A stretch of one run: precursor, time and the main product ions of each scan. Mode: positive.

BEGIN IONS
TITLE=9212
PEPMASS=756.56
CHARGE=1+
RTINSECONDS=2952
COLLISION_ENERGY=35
317.15 458
320.92 162
443.91 256
469.23 55
478.33 999
486.52 61
494.56 38
496.29 592
500.60 616
502.13 108
506.39 333
544.93 214
571.79 73
573.59 168
597.38 184
599.48 38
614.99 556
671.24 65
711.69 266
713.51 61
739.29 518
END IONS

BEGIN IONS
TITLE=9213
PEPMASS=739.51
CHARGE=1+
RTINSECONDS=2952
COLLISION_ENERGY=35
597.50 378
598.39 999
END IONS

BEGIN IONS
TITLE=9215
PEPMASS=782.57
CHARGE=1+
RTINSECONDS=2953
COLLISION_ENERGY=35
335.16 184
469.34 36
492.85 184
500.38 740
502.37 999
504.18 543
518.35 232
520.43 340
529.47 59
571.48 343
599.62 96
641.62 192
722.88 147
763.39 100
END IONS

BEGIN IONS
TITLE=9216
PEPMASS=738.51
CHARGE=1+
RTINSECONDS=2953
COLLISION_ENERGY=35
597.40 999
END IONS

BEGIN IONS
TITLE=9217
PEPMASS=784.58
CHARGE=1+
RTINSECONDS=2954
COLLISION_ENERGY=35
242.95 61
244.04 156
275.12 82
311.15 60
317.25 133
410.20 62
453.18 235
467.41 67
484.75 104
488.90 59
500.18 619
501.49 97
502.44 999
503.49 110
504.47 246
505.11 264
518.23 57
520.38 469
521.34 157
522.42 196
553.52 81
572.34 69
573.53 58
600.50 243
643.22 562
644.93 187
654.57 93
761.39 169
END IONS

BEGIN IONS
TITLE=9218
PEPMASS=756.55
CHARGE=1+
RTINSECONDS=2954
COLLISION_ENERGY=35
315.19 100
317.11 66
337.63 63
393.33 77
475.32 65
478.39 459
479.23 78
491.57 246
496.29 817
498.16 72
500.15 999
502.26 252
506.47 87
547.19 102
550.27 96
573.49 253
594.28 140
597.54 195
599.47 103
611.60 175
615.35 210
671.53 121
681.32 62
695.24 68
717.26 71
736.60 70
738.16 325
739.48 121
END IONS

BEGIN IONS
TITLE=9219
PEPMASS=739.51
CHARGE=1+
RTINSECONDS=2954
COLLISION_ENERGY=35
597.57 330
598.41 999
END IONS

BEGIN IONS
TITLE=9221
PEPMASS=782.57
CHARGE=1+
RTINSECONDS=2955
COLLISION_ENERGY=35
317.39 95
335.36 100
431.23 364
439.21 85
446.35 147
500.33 694
500.96 43
502.36 562
504.58 259
518.44 780
520.34 504
521.90 131
522.60 999
570.62 223
571.38 212
589.37 310
597.08 91
598.23 117
621.89 121
627.83 102
666.33 150
739.29 223
760.40 102
END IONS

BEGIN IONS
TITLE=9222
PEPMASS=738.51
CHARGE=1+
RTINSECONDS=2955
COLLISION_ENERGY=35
597.35 999
END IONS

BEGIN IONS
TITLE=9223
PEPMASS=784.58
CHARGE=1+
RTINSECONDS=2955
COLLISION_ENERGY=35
275.11 123
307.42 121
316.92 137
331.32 132
387.60 165
388.98 154
409.42 203
469.34 130
475.57 191
500.35 439
501.33 297
502.42 999
503.56 617
504.32 449
505.27 277
506.31 170
519.34 306
520.47 134
521.34 227
522.44 294
553.56 212
572.55 133
590.04 276
599.64 382
600.38 122
601.57 243
642.77 498
643.70 436
END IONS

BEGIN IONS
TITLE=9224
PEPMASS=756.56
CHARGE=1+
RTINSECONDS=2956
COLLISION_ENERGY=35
263.30 168
282.23 182
313.06 105
370.27 217
397.66 160
450.24 228
478.52 582
487.50 697
496.39 794
499.74 909
500.35 310
502.36 92
503.19 117
513.46 121
517.17 135
518.74 117
525.27 313
527.43 161
597.57 66
598.92 182
599.66 906
606.29 95
614.39 382
615.40 999
630.94 109
706.87 45
709.29 70
712.39 263
END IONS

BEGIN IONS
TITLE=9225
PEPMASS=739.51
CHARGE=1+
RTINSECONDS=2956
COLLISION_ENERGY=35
597.40 439
598.39 999
END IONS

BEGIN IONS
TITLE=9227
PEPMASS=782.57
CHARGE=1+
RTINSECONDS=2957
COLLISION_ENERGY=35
243.19 42
311.26 540
333.49 139
385.52 57
393.38 97
441.49 154
445.31 102
446.22 291
455.52 84
497.58 220
500.22 420
502.37 999
504.43 243
505.12 91
520.29 358
521.98 109
522.75 90
571.47 233
599.40 155
640.98 304
641.79 250
672.42 53
END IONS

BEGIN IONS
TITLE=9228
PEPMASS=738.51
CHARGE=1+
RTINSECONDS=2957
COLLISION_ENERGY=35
597.34 999
END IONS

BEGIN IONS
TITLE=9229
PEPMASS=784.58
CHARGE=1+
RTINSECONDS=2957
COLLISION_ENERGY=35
317.40 140
329.70 88
335.46 168
363.22 184
387.29 147
469.08 199
500.41 699
501.56 205
502.39 999
503.43 731
504.26 568
505.20 286
520.36 232
521.24 339
522.37 190
524.24 102
533.13 114
572.01 118
573.14 132
599.63 205
600.50 257
615.96 226
643.53 278
644.83 569
645.55 81
671.39 114
672.22 142
765.40 117
END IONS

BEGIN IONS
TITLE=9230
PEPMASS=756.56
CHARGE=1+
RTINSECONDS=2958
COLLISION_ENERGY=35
335.21 131
385.53 245
419.51 257
426.54 112
440.09 146
473.98 98
478.36 743
493.15 190
494.31 109
496.22 526
500.43 999
501.33 104
502.63 166
573.58 102
575.23 102
587.34 79
595.75 182
599.48 208
602.37 29
613.26 32
614.30 506
615.46 165
688.12 131
710.35 54
738.78 356
739.67 100
END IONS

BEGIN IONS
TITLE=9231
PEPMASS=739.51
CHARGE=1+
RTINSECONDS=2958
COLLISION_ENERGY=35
597.52 374
598.40 999
END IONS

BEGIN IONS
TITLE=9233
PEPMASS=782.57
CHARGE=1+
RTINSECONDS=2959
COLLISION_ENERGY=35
260.97 42
335.11 175
405.01 331
461.56 121
491.31 107
500.49 60
501.24 124
502.41 999
504.18 123
520.23 480
522.41 354
533.55 102
571.33 57
572.78 48
589.63 62
597.43 83
613.34 55
640.51 35
641.54 306
672.37 69
722.59 96
END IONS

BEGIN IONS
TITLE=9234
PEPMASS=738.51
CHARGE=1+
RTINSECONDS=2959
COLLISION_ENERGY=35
597.40 999
END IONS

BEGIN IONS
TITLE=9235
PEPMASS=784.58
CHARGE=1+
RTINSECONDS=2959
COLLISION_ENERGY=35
275.37 186
307.19 110
311.29 267
317.42 193
337.23 114
387.45 140
470.56 140
500.33 403
501.31 223
502.27 999
503.29 310
504.36 386
505.47 329
520.19 311
521.23 359
522.28 393
553.28 389
572.50 150
590.36 312
599.40 134
643.12 298
643.94 450
671.36 110
725.93 131
761.15 141
762.48 164
765.44 232
766.49 157
END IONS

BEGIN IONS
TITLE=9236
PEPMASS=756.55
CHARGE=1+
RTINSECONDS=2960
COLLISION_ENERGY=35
213.09 108
244.04 51
259.26 99
320.46 69
333.38 75
420.53 239
434.62 262
441.10 109
460.33 108
462.28 113
478.30 998
484.05 96
496.25 436
500.31 999
501.34 92
502.19 130
511.31 102
518.34 167
524.62 164
559.25 128
598.82 236
600.64 60
615.43 480
626.26 69
667.60 54
694.72 119
711.55 216
740.65 121
END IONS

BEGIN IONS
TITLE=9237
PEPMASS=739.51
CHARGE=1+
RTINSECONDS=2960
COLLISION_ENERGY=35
597.57 278
598.42 999
END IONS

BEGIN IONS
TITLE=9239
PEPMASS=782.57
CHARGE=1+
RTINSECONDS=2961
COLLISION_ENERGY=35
240.15 316
307.49 112
337.68 288
401.20 47
423.55 258
500.35 842
502.42 999
504.64 762
518.53 43
520.33 146
521.28 159
522.88 294
531.29 73
551.85 347
570.97 75
589.29 604
684.77 167
723.63 123
764.41 88
END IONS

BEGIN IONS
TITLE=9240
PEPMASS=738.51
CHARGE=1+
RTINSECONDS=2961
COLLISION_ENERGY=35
597.35 999
END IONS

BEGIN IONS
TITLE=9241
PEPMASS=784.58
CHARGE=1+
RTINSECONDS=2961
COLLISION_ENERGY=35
271.53 207
319.38 211
335.32 160
384.32 207
469.30 255
475.78 195
485.16 312
500.28 558
501.23 253
502.46 723
503.67 610
504.66 649
518.85 670
520.30 438
522.32 467
523.57 215
525.05 167
546.54 194
553.52 655
559.38 320
643.58 999
644.88 167
703.56 238
726.61 212
741.11 248
753.49 264
765.58 156
766.76 252
END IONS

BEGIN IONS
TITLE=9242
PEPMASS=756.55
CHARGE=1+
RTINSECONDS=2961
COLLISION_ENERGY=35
279.31 26
294.96 35
307.18 36
313.12 60
365.30 114
397.98 71
415.59 48
419.54 25
468.46 43
471.97 42
475.23 47
478.43 159
496.34 310
500.44 999
501.30 36
502.35 60
518.26 89
534.41 72
594.74 37
597.39 24
599.62 142
605.72 57
615.33 212
697.55 24
727.41 41
734.35 23
737.05 157
737.90 59
END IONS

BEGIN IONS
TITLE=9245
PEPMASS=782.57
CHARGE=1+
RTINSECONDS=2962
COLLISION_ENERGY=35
243.29 92
317.19 123
335.53 96
337.01 108
346.25 313
439.82 167
452.20 223
454.23 157
478.14 73
500.30 155
502.41 999
504.56 807
506.39 95
518.30 135
520.62 214
522.21 343
568.22 204
571.56 364
589.68 223
640.42 162
641.26 245
651.78 73
662.01 124
664.20 77
684.65 174
721.65 125
739.31 290
761.34 277
END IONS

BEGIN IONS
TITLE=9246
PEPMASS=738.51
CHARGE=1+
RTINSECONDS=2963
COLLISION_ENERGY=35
597.39 999
END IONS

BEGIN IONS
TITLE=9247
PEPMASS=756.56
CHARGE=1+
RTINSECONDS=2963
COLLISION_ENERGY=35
231.30 69
429.32 43
447.31 167
473.43 209
478.37 118
491.23 421
500.48 492
502.21 43
504.40 55
511.48 103
518.37 47
522.28 122
573.43 359
599.40 184
614.44 85
615.49 999
694.47 247
696.68 174
725.04 114
734.43 374
739.63 122
740.64 309
END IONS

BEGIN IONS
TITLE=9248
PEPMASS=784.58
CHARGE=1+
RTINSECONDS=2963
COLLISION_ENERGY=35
289.49 135
299.40 87
331.37 90
345.53 134
364.88 136
469.20 198
500.05 182
500.73 139
502.33 999
503.29 516
504.33 462
505.50 156
519.52 259
520.37 225
521.54 137
522.27 153
528.19 127
553.46 126
590.22 167
591.35 91
599.24 74
600.48 120
622.82 89
643.36 273
659.29 395
686.43 89
703.42 109
766.37 151
END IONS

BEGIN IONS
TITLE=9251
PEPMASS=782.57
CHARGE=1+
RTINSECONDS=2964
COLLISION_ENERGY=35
284.11 160
311.44 119
335.14 188
337.47 112
353.11 43
491.36 242
500.58 490
501.20 86
502.43 999
504.36 270
514.19 107
518.47 215
519.48 88
520.27 365
522.39 525
571.48 243
588.91 74
589.54 253
597.49 106
599.79 94
642.38 133
643.50 42
650.98 73
653.11 190
671.49 83
722.04 73
754.54 97
762.46 112
END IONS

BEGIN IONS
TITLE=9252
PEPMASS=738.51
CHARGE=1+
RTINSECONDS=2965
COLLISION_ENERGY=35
597.35 999
END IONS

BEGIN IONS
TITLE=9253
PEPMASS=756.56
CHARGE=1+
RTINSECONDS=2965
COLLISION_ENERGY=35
309.18 187
313.28 206
320.38 219
351.57 249
406.86 166
436.84 160
443.40 146
478.41 521
496.39 999
500.31 729
506.46 216
518.46 224
544.85 394
545.49 305
573.34 199
575.12 286
596.48 227
597.40 449
599.24 290
609.47 236
613.91 226
614.75 559
615.74 836
657.84 195
694.53 216
695.15 210
737.19 339
738.57 384
END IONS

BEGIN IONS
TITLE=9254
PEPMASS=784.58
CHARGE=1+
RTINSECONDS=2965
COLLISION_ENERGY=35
317.48 242
387.18 103
397.53 127
446.62 94
476.17 141
485.33 129
500.32 451
502.36 999
503.31 169
504.38 484
505.44 589
506.41 208
519.82 451
521.07 334
522.05 97
523.43 113
525.31 247
553.45 279
590.13 226
600.25 162
643.10 348
643.96 604
671.55 160
672.37 200
690.34 151
723.06 115
755.53 113
765.39 92
END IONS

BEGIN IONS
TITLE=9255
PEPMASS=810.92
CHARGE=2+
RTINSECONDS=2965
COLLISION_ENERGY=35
308.22 72
421.07 37
439.23 29
456.27 34
609.27 34
666.02 264
666.94 45
680.01 925
680.87 104
722.55 265
727.51 88
728.19 40
736.34 999
736.98 599
788.04 344
788.93 34
792.75 50
793.48 140
801.54 40
994.41 67
995.49 28
1065.48 125
1066.48 48
1164.52 360
1165.47 178
1166.60 37
1221.51 142
1222.63 77
END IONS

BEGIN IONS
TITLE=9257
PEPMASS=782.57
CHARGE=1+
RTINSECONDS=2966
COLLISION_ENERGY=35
317.01 133
436.05 199
445.00 150
461.28 56
479.52 113
482.99 55
500.41 459
502.28 999
504.40 440
520.37 391
521.86 82
532.17 23
571.23 153
589.33 458
599.57 74
609.25 31
620.74 71
633.91 47
669.06 16
727.47 130
746.79 102
END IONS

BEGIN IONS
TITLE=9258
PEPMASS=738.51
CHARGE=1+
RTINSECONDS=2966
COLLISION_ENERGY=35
597.37 999
END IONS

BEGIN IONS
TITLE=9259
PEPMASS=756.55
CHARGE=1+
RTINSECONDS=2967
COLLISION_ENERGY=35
249.21 70
373.93 81
398.44 64
426.18 140
440.86 123
476.30 87
478.04 637
478.68 239
496.34 488
500.40 999
502.30 153
517.80 64
523.26 84
573.59 358
579.94 107
598.78 84
599.43 145
614.21 73
615.61 479
622.40 173
640.82 162
689.66 81
713.58 170
738.43 124
739.38 524
740.18 110
741.69 153
747.04 123
END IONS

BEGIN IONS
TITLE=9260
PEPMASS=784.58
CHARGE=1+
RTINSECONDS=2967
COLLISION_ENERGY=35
289.24 163
307.48 160
313.36 155
335.29 153
347.10 165
369.48 168
387.34 195
437.45 207
472.47 335
500.27 412
501.33 361
502.27 366
503.29 999
504.01 841
505.20 338
520.31 458
521.23 339
522.69 184
525.13 707
553.57 258
573.53 160
600.14 242
602.70 158
628.22 169
643.52 939
644.55 193
667.36 190
756.21 199
END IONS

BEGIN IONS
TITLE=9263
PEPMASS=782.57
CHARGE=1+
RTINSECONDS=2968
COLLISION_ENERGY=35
311.33 709
320.21 129
329.40 292
335.39 428
390.47 82
462.49 368
477.26 147
500.42 357
502.60 664
504.50 276
517.98 34
520.41 999
522.28 87
571.44 100
589.45 272
598.85 40
599.74 480
610.64 121
625.29 91
722.74 259
739.32 194
742.22 173
END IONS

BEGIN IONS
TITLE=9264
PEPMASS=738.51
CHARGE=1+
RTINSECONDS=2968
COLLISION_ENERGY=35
597.38 999
END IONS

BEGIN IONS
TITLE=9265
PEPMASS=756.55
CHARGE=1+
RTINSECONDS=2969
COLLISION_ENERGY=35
305.54 57
476.30 238
478.34 679
496.46 355
500.31 999
545.03 70
567.09 71
599.73 185
609.55 317
615.41 447
644.34 80
674.93 305
709.76 273
714.31 165
717.53 176
724.87 355
737.64 54
738.69 291
739.81 688
740.79 98
END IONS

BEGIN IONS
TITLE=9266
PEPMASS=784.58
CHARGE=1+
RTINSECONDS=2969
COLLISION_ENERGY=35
308.68 118
312.32 94
317.89 220
346.41 121
349.41 118
364.89 118
389.15 107
469.33 299
491.64 147
500.38 202
502.35 640
503.41 247
504.37 999
505.24 216
505.87 271
518.85 311
521.48 514
553.03 186
561.88 197
594.82 306
599.17 143
600.38 229
609.13 235
643.33 880
663.16 283
671.57 108
723.10 135
725.67 187
END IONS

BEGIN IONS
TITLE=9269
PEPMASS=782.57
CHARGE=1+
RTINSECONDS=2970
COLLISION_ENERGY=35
311.17 33
335.21 291
445.95 214
482.39 113
497.21 217
500.47 141
502.33 999
503.65 301
504.31 332
518.29 265
520.30 388
522.50 514
528.15 275
569.25 38
571.64 103
589.80 101
593.49 34
599.40 430
618.08 85
620.85 126
641.36 124
642.49 236
664.50 118
684.04 52
739.41 72
747.85 203
762.53 33
END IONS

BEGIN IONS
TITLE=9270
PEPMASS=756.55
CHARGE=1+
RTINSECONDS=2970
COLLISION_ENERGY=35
297.24 34
313.45 33
316.94 43
322.46 97
370.44 142
402.40 90
431.13 80
478.41 686
496.50 999
500.10 433
500.89 146
501.57 164
504.44 50
594.50 107
597.32 44
612.91 166
614.58 127
615.41 214
624.18 48
628.10 112
636.29 33
652.31 70
687.46 68
697.67 100
712.13 75
728.86 60
737.13 119
739.27 351
END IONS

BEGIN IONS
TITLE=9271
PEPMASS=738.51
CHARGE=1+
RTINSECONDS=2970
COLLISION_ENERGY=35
597.42 999
END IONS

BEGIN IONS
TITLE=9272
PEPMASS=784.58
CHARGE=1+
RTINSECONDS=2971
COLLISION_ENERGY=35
307.20 123
335.10 83
386.71 99
399.71 93
415.15 178
470.30 224
479.23 147
502.07 500
503.20 289
504.38 362
505.10 193
515.51 94
519.65 231
522.38 210
523.64 179
528.31 104
553.28 96
573.48 81
599.40 274
601.42 79
626.45 86
643.35 999
644.36 155
699.17 154
735.45 142
738.52 150
766.32 120
771.68 165
END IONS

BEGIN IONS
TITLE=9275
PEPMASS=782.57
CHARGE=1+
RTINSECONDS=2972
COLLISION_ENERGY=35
293.33 32
311.78 226
335.07 257
443.34 96
463.16 56
491.12 90
497.23 357
500.46 999
502.38 712
503.60 323
504.25 393
518.31 709
520.54 427
522.50 86
546.42 239
559.19 134
569.91 226
571.26 211
585.32 280
587.60 193
589.34 484
599.38 361
641.47 76
668.48 139
694.72 466
707.48 110
739.56 81
750.24 297
END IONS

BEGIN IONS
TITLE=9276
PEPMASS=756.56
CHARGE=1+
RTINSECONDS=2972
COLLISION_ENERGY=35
230.43 36
265.09 97
289.16 67
432.14 26
469.30 51
478.29 329
495.78 340
496.44 637
500.35 999
553.42 385
573.34 173
594.36 175
599.45 34
600.46 225
606.40 230
614.26 125
615.58 447
710.31 167
711.24 42
713.37 215
738.32 143
739.40 164
END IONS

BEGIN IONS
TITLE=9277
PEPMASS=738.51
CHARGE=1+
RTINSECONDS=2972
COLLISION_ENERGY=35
597.35 999
END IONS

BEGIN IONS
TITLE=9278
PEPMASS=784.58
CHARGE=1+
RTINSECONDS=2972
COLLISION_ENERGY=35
307.24 234
316.99 129
351.23 202
376.61 230
378.28 127
443.26 88
500.40 145
502.41 999
503.82 293
504.99 318
520.59 266
522.31 261
523.45 207
553.21 332
569.66 180
573.64 188
591.53 177
600.02 246
618.48 148
643.16 339
643.80 703
644.71 240
672.41 87
676.47 96
686.52 92
708.34 178
724.55 127
765.54 96
END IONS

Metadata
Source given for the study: Spinacia oleracea
Mass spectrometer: LTQ-FT (Thermo Fisher Scientific)
Run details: cultivar: Wasesaradaakari; tissue: leaf; organism: Spinacia oleracea
Data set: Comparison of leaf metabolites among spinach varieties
